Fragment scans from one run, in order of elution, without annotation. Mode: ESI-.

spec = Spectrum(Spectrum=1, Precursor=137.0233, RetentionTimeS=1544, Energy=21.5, mzs=[137.0234, 93.0331, 93.0447, 99.9244, 108.0204], intensities=[100, 92, 13, 12, 11])

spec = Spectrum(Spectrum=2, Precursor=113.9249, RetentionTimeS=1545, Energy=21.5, mzs=[113.9249, 68.9942, 69.9976, 97.9300, 59.0486, 70.0282, 57.0330, 65.9384], intensities=[100, 60, 53, 14, 4, 3, 3, 1])

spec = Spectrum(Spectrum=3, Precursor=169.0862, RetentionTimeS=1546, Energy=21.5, mzs=[125.0959, 169.0861, 71.0316, 71.0487, 125.0596, 134.8648, 97.0645, 123.0806, 92.0226, 83.0490], intensities=[100, 46, 17, 11, 9, 7, 7, 4, 3, 3])

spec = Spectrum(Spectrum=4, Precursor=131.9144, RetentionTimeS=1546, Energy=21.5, mzs=[115.9194, 99.9242, 100.9323], intensities=[100, 6, 5])

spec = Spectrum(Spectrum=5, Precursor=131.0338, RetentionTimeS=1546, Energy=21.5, mzs=[113.9249, 69.9108, 87.0437, 99.9245, 131.0338, 85.0644, 98.0004, 86.9837, 60.0907], intensities=[100, 75, 73, 45, 28, 21, 6, 6, 6])

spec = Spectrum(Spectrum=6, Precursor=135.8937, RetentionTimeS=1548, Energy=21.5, mzs=[135.8936, 69.0352, 69.0310, 93.0331, 99.9246, 80.0376, 58.9717, 60.9027], intensities=[100, 36, 13, 4, 2, 2, 2, 2])

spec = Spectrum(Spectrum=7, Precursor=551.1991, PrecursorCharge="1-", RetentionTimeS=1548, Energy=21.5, mzs=[112.9843, 68.9942], intensities=[100, 10])

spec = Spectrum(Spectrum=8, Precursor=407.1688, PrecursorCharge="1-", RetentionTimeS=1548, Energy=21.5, mzs=[112.9843, 68.9942, 330.7315, 308.9287, 193.8528, 52.9221, 107.1385], intensities=[100, 7, 3, 3, 3, 3, 3])

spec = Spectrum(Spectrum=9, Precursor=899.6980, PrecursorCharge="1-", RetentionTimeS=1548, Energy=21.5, mzs=[158.9739, 115.9200, 159.9742, 125.1424], intensities=[100, 58, 49, 44])

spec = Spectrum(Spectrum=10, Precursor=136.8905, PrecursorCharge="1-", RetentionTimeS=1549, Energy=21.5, mzs=[136.8906, 93.0331, 108.0203, 108.8978, 91.9461], intensities=[100, 11, 1, 1, 1])

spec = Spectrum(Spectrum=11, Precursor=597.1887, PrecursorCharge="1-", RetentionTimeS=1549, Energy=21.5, mzs=[158.9746, 115.9194, 100.9323, 112.9844, 193.1389], intensities=[100, 48, 21, 14, 2])

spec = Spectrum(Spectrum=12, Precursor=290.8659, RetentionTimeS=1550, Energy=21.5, mzs=[258.8758, 164.8880, 112.9842, 290.8657, 258.8477], intensities=[100, 11, 7, 5, 3])

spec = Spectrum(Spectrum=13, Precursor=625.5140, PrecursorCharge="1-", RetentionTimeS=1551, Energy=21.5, mzs=[625.5137, 163.0325, 597.5187, 147.0551, 556.0786, 207.1406, 75.9200], intensities=[100, 13, 6, 2, 1, 1, 1])

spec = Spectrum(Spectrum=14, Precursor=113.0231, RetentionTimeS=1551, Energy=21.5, mzs=[68.9943], intensities=[100])

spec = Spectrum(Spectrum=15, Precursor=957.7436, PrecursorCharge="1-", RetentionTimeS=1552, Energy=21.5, mzs=[957.7437, 255.2331, 71.0149, 283.2648], intensities=[100, 2, 1, 1])

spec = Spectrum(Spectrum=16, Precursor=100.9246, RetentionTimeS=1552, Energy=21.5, mzs=[100.9322, 100.9246, 99.9244, 101.0231, 100.8983], intensities=[100, 38, 31, 1, 1])

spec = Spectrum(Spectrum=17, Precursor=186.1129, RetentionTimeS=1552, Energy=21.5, mzs=[186.1128, 158.8922, 125.0959, 142.8970, 141.9038, 139.8884, 115.9194, 57.9741, 142.0948, 127.8880, 97.0640, 97.9143, 133.9110, 59.0122], intensities=[100, 60, 57, 42, 4, 4, 4, 3, 3, 3, 2, 2, 2, 2])

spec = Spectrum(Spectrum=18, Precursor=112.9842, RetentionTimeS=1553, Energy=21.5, mzs=[68.9943, 112.9843, 59.0488], intensities=[100, 10, 2])

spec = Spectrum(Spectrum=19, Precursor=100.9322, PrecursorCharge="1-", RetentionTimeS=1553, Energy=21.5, mzs=[100.9322, 100.9246, 99.9243, 101.0232, 100.9647], intensities=[100, 37, 31, 1, 1])

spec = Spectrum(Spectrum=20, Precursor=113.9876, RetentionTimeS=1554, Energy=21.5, mzs=[68.9943, 69.9976, 113.9874, 97.9298, 59.0487, 57.0331], intensities=[100, 87, 17, 14, 8, 4])

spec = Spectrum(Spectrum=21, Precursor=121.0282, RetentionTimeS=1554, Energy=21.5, mzs=[121.0282, 94.0282, 59.9979, 83.1099, 59.9716, 96.9257], intensities=[100, 5, 3, 3, 3, 3])

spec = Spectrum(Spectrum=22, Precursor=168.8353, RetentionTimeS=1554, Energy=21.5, mzs=[168.8353, 125.0959, 70.9489, 125.0597, 71.0488, 97.0644, 134.8645, 163.8207, 141.0911, 103.1106, 132.8310, 152.9534, 54.0689], intensities=[100, 95, 14, 11, 7, 7, 6, 3, 3, 3, 3, 3, 3])

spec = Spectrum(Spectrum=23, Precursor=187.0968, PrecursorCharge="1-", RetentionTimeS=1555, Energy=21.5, mzs=[187.0969, 125.0959, 159.8929, 158.8921, 143.8978, 142.8972, 126.0995, 115.9191, 169.0858, 143.0704, 59.0124, 125.0596, 143.1070], intensities=[100, 53, 37, 28, 21, 16, 3, 2, 2, 2, 2, 1, 1])

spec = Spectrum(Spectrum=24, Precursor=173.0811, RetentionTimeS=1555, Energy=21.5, mzs=[173.0810, 111.0802, 129.8781, 129.0908, 59.0123, 129.0543, 127.1112, 155.8861, 116.9268, 112.0833, 136.0048, 145.0345, 99.9245, 85.0863], intensities=[100, 53, 7, 5, 5, 4, 3, 3, 2, 2, 2, 2, 2, 2])

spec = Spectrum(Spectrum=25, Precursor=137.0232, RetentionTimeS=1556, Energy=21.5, mzs=[93.0331, 137.0235, 108.0205], intensities=[100, 86, 9])

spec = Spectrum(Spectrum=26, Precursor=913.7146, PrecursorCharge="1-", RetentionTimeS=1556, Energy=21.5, mzs=[664.3220, 409.2288, 566.7903, 127.9253, 73.0815, 101.9650], intensities=[100, 79, 79, 78, 68, 68])

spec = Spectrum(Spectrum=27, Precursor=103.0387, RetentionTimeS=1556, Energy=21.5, mzs=[57.0331, 103.0386, 59.0486, 100.9238, 59.0122], intensities=[100, 44, 29, 10, 9])

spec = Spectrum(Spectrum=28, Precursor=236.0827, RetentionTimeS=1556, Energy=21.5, mzs=[178.0401, 176.0243, 103.9187, 174.0085, 91.9299, 236.0829, 203.9408, 204.9392, 145.9297, 190.9279, 107.9252, 203.8643, 135.9925, 87.9237], intensities=[100, 79, 28, 27, 26, 19, 18, 16, 13, 11, 10, 10, 8, 8])

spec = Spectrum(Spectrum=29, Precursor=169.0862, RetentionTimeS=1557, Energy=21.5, mzs=[125.0959, 169.0859, 71.0293, 125.0594, 71.0487, 123.0800, 97.0640, 157.9900, 83.0483, 66.9895], intensities=[100, 46, 19, 9, 9, 5, 4, 4, 3, 3])

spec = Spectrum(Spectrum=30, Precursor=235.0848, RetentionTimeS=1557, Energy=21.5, mzs=[145.0158, 146.9586, 70.8920, 90.9320, 202.9389, 106.9271, 102.9324, 173.0099, 128.9843, 103.9188, 138.9093, 223.1818, 77.0318], intensities=[100, 66, 61, 59, 29, 28, 25, 22, 21, 15, 11, 10, 9])

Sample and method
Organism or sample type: Solanum lycopersicum
Instrument: Thermo Q Exactive Plus Orbitrap
Sample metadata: strain: Moneymaker; method: C30 reversed phase, negative mode; extract: isopropanol/chloroform/methanol lipid extraction; material: roots; treatment: control (no waterlogging); chromatography: Reversed phase; Thermo Accucore C30 (150 x 2.1mm,2.6um)
Study: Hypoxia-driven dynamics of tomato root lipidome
